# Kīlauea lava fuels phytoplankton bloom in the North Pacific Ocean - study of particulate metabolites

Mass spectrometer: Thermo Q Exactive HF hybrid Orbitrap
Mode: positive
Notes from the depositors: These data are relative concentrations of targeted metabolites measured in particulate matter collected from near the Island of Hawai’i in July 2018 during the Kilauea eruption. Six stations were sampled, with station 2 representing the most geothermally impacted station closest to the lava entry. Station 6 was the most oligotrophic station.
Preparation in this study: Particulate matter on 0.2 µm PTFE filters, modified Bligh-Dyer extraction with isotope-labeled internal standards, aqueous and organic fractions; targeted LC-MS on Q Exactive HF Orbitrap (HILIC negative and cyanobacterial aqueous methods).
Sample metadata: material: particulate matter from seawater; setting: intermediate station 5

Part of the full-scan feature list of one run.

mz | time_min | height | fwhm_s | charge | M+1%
91.0547 | 0.56 | 1.8e5 | 3 | - | -
109.1015 | 0.56 | 1.5e5 | 2 | - | -
260.9537 | 0.56 | 1.3e5 | 2 | - | -
138.9801 | 0.56 | 1.3e5 | 3 | - | -
99.0443 | 0.56 | 1.2e5 | 3 | - | -
255.0111 | 0.56 | 1.1e5 | 3 | - | -
108.0217 | 0.56 | 1.1e5 | 4 | - | -
139.0754 | 0.56 | 1.1e5 | 3 | - | -
122.0369 | 0.56 | 1.0e5 | 3 | - | -
125.0599 | 0.56 | 9.6e4 | 3 | - | -
226.0531 | 0.56 | 8.6e4 | 3 | - | -
153.1274 | 0.56 | 7.7e4 | 4 | - | -
162.0074 | 0.56 | 6.6e4 | 3 | - | -
222.1125 | 0.56 | 6.5e4 | 3 | - | -
126.9825 | 0.56 | 6.2e4 | 2 | - | -
171.1379 | 0.56 | 5.9e4 | 2 | - | -
298.0420 | 0.56 | 5.9e4 | 2 | - | -
144.1383 | 0.56 | 5.6e4 | 2 | - | -
185.1536 | 0.56 | 5.3e4 | 2 | - | -
122.0966 | 0.56 | 5.0e4 | 3 | - | -
252.9366 | 0.56 | 4.9e4 | 2 | - | -
148.5224 | 0.56 | 4.6e4 | 2 | - | -
317.0910 | 0.56 | 4.5e4 | 3 | - | -
137.4827 | 0.56 | 3.8e4 | 2 | - | -
135.1168 | 0.56 | 3.5e4 | 2 | - | -
102.0917 | 0.57 | 5.2e5 | 3 | - | -
94.0656 | 0.57 | 4.5e5 | 3 | - | -
138.4800 | 0.57 | 4.3e5 | 4 | - | -
149.0233 | 0.57 | 3.5e5 | 2 | - | -
114.0916 | 0.57 | 3.4e5 | 4 | - | -
171.1492 | 0.57 | 3.0e5 | 2 | - | -
136.0216 | 0.57 | 2.5e5 | 3 | - | -
210.0584 | 0.57 | 2.5e5 | 3 | - | -
125.0962 | 0.57 | 1.7e5 | 3 | - | -
139.1117 | 0.57 | 1.2e5 | 3 | - | -
127.1119 | 0.57 | 9.7e4 | 3 | - | -
161.0143 | 0.58 | 9.2e5 | 1 | - | -
117.9907 | 0.58 | 8.7e5 | 1 | - | -
199.4780 | 0.59 | 8.5e5 | 2 | - | -
168.0254 | 0.59 | 8.2e5 | 2 | - | -
261.4614 | 0.59 | 6.9e5 | 1 | - | -
169.5638 | 0.59 | 6.7e5 | 2 | - | -
225.9866 | 0.59 | 6.7e5 | 1 | - | -
287.9659 | 0.59 | 9.1e5 | 2 | - | -
311.6169 | 0.59 | 8.8e5 | 1 | - | -
239.0337 | 0.59 | 8.4e5 | 3 | - | -
208.0394 | 0.59 | 8.2e5 | 2 | - | -
341.4189 | 0.59 | 7.4e5 | 2 | - | -
186.9712 | 0.59 | 6.9e5 | 1 | - | -
278.0272 | 0.59 | 5.7e5 | 2 | - | -
281.4505 | 0.60 | 9.0e5 | 4 | - | -
104.9082 | 0.60 | 8.9e5 | 2 | - | -
139.4866 | 0.60 | 8.5e5 | 2 | - | -
198.0051 | 0.60 | 8.5e5 | 3 | - | -
279.9596 | 0.60 | 8.4e5 | 2 | - | -
104.0496 | 0.60 | 7.8e5 | 3 | - | -
359.4426 | 0.60 | 7.7e5 | 2 | - | -
292.2926 | 0.60 | 7.6e5 | 2 | - | -
128.4950 | 0.60 | 7.2e5 | 3 | - | -
360.4409 | 0.60 | 6.7e5 | 2 | - | -
92.5228 | 0.60 | 5.6e5 | 2 | - | -
197.5066 | 0.60 | 8.2e5 | 3 | - | -
265.9667 | 0.60 | 8.1e5 | 3 | - | -
178.0150 | 0.60 | 7.6e5 | 4 | - | -
98.5506 | 0.60 | 7.3e5 | 3 | - | -
140.5337 | 0.60 | 7.2e5 | 3 | - | -
315.4775 | 0.60 | 6.6e5 | 2 | - | -
173.9902 | 0.60 | 6.6e5 | 2 | - | -
102.5328 | 0.60 | 6.6e5 | 2 | - | -
114.5587 | 0.60 | 5.8e5 | 4 | - | -
109.5609 | 0.61 | 9.2e5 | 4 | - | -
377.5765 | 0.61 | 8.9e5 | 1 | 3 | 97
286.4435 | 0.61 | 8.7e5 | 2 | - | -
176.0273 | 0.61 | 8.5e5 | 2 | - | -
306.9384 | 0.61 | 7.6e5 | 2 | - | -
326.6121 | 0.61 | 7.5e5 | 2 | - | -
186.4970 | 0.61 | 7.5e5 | 2 | - | -
262.9657 | 0.61 | 7.3e5 | 3 | - | -
412.5622 | 0.61 | 6.9e5 | 2 | - | -
300.4411 | 0.61 | 6.9e5 | 2 | - | -
112.9872 | 0.61 | 6.8e5 | 3 | - | -
260.9878 | 0.61 | 5.9e5 | 2 | - | -
432.9366 | 0.61 | 5.7e5 | 3 | - | -
360.4096 | 0.61 | 9.1e5 | 2 | - | -
314.9769 | 0.61 | 8.9e5 | 3 | - | -
387.4207 | 0.61 | 8.5e5 | 1 | - | -
105.4925 | 0.61 | 8.3e5 | 2 | - | -
351.9116 | 0.61 | 7.8e5 | 2 | - | -
303.4508 | 0.61 | 7.6e5 | 2 | - | -
145.4888 | 0.61 | 7.2e5 | 2 | - | -
276.4396 | 0.61 | 6.9e5 | 3 | - | -
372.4254 | 0.61 | 6.2e5 | 2 | - | -
91.0196 | 0.61 | 6.0e5 | 2 | - | -
262.9973 | 0.61 | 6.0e5 | 2 | - | -
185.9986 | 0.61 | 5.6e5 | 3 | - | -
196.0389 | 0.62 | 9.2e5 | 3 | - | -
231.9747 | 0.62 | 8.8e5 | 3 | - | -
235.4805 | 0.62 | 8.8e5 | 2 | - | -
298.9332 | 0.62 | 8.7e5 | 1 | - | -
499.3521 | 0.62 | 8.7e5 | 1 | - | -
241.4543 | 0.62 | 8.7e5 | 2 | - | -
378.9338 | 0.62 | 8.7e5 | 2 | - | -
425.8779 | 0.62 | 8.5e5 | 2 | - | -
432.8679 | 0.62 | 8.4e5 | 1 | - | -
483.3748 | 0.62 | 8.4e5 | 2 | 2 | 87
148.4919 | 0.62 | 8.0e5 | 2 | - | -
135.4671 | 0.62 | 8.0e5 | 2 | - | -
319.4636 | 0.62 | 7.9e5 | 2 | - | -
299.9429 | 0.62 | 7.8e5 | 2 | - | -
209.4462 | 0.62 | 7.5e5 | 1 | - | -
371.9170 | 0.62 | 7.3e5 | 2 | - | -
321.9361 | 0.62 | 6.9e5 | 3 | - | -
324.2661 | 0.62 | 6.7e5 | 1 | - | -
205.9939 | 0.62 | 6.6e5 | 2 | - | -
263.9338 | 0.62 | 6.5e5 | 4 | - | -
502.8716 | 0.62 | 6.4e5 | 2 | - | -
425.8954 | 0.62 | 5.9e5 | 2 | - | -
315.9755 | 0.62 | 5.5e5 | 2 | - | -
503.3721 | 0.62 | 8.9e5 | 2 | - | -
424.8972 | 0.62 | 8.9e5 | 3 | - | -
338.9118 | 0.62 | 8.6e5 | 2 | - | -
173.4970 | 0.62 | 8.5e5 | 3 | - | -
177.9477 | 0.62 | 8.5e5 | 4 | - | -
437.4037 | 0.62 | 7.5e5 | 2 | - | -
458.8633 | 0.62 | 6.9e5 | 1 | - | -
231.9925 | 0.62 | 6.8e5 | 2 | - | -
327.9763 | 0.62 | 6.6e5 | 4 | - | -
381.9047 | 0.62 | 6.5e5 | 2 | - | -
243.5006 | 0.63 | 7.0e5 | 2 | - | -
204.9092 | 0.63 | 8.0e5 | 2 | - | -
201.9631 | 0.63 | 5.1e5 | 1 | - | -
413.8984 | 0.64 | 9.1e5 | 4 | - | -
438.9119 | 0.64 | 8.2e5 | 4 | - | -
247.9687 | 0.64 | 6.0e5 | 1 | - | -
186.0277 | 0.64 | 8.7e5 | 1 | - | -
208.0394 | 0.64 | 7.0e5 | 1 | - | -
148.0274 | 0.64 | 5.1e5 | 1 | - | -
130.0235 | 0.64 | 3.3e5 | 1 | - | -
147.0307 | 0.64 | 3.3e5 | 1 | - | -
184.8994 | 0.65 | 5.6e5 | 1 | - | -
173.9161 | 0.65 | 5.4e5 | 1 | - | -
321.8459 | 0.65 | 4.7e5 | 1 | - | -
282.8348 | 0.65 | 3.9e5 | 1 | - | -
175.9131 | 0.65 | 3.7e5 | 1 | - | -
119.9877 | 0.68 | 6.6e5 | 2 | - | -
137.9981 | 0.68 | 5.9e5 | 1 | - | -
364.7231 | 0.68 | 5.1e5 | 1 | - | -
163.0115 | 0.68 | 3.1e5 | 1 | - | -
414.6932 | 0.69 | 9.2e5 | 1 | - | -
720.4892 | 0.69 | 9.1e5 | 1 | - | -
306.7655 | 0.69 | 9.1e5 | 2 | - | -
612.5601 | 0.69 | 9.0e5 | 1 | - | -
522.6222 | 0.69 | 9.0e5 | 1 | - | -
726.4804 | 0.69 | 8.8e5 | 1 | - | -
390.7196 | 0.69 | 8.7e5 | 2 | - | -
482.6377 | 0.69 | 8.6e5 | 2 | - | -
660.5066 | 0.69 | 8.5e5 | 1 | - | -
540.5955 | 0.69 | 8.5e5 | 1 | - | -
698.4952 | 0.69 | 8.2e5 | 1 | - | -
602.5481 | 0.69 | 7.7e5 | 1 | - | -
250.8396 | 0.69 | 7.6e5 | 2 | - | -
718.4650 | 0.69 | 7.5e5 | 1 | - | -
798.4159 | 0.69 | 7.4e5 | 1 | - | -
190.8480 | 0.69 | 7.1e5 | 3 | - | -
486.6317 | 0.69 | 7.1e5 | 1 | - | -
680.5027 | 0.69 | 7.1e5 | 1 | - | -
231.8745 | 0.69 | 7.1e5 | 3 | - | -
796.4184 | 0.69 | 7.0e5 | 1 | - | -
219.8911 | 0.69 | 6.9e5 | 2 | - | -
192.8451 | 0.69 | 6.8e5 | 2 | - | -
706.4830 | 0.69 | 6.7e5 | 2 | - | -
233.8715 | 0.69 | 6.7e5 | 3 | - | -
112.8960 | 0.69 | 6.7e5 | 2 | - | -
178.8647 | 0.69 | 6.6e5 | 2 | - | -
658.5095 | 0.69 | 6.5e5 | 1 | - | -
173.9159 | 0.69 | 6.2e5 | 3 | - | -
356.7348 | 0.69 | 6.1e5 | 2 | - | -
682.4990 | 0.69 | 6.1e5 | 1 | - | -
291.8302 | 0.69 | 6.1e5 | 2 | - | -
252.8007 | 0.69 | 6.0e5 | 2 | - | -
654.5295 | 0.69 | 5.7e5 | 1 | - | -
590.5654 | 0.69 | 5.7e5 | 1 | - | -
760.4480 | 0.69 | 5.6e5 | 1 | - | -
99.9802 | 0.69 | 5.6e5 | 2 | - | -
826.4382 | 0.69 | 5.5e5 | 1 | - | -
762.4444 | 0.69 | 5.4e5 | 1 | - | -
648.5244 | 0.69 | 5.4e5 | 1 | - | -
598.5537 | 0.69 | 5.2e5 | 1 | - | -
496.6434 | 0.69 | 5.1e5 | 1 | - | -
818.4058 | 0.69 | 5.0e5 | 1 | - | -
238.8203 | 0.69 | 5.0e5 | 2 | - | -
740.4567 | 0.69 | 5.0e5 | 1 | - | -
368.7152 | 0.69 | 5.0e5 | 1 | - | -
400.7049 | 0.69 | 4.8e5 | 1 | - | -
840.4000 | 0.69 | 4.8e5 | 1 | - | -
398.7079 | 0.69 | 4.7e5 | 1 | - | -
474.6474 | 0.69 | 4.7e5 | 1 | - | -
708.4796 | 0.69 | 4.2e5 | 1 | - | -
820.4019 | 0.69 | 4.2e5 | 1 | - | -
396.7361 | 0.69 | 4.1e5 | 2 | - | -
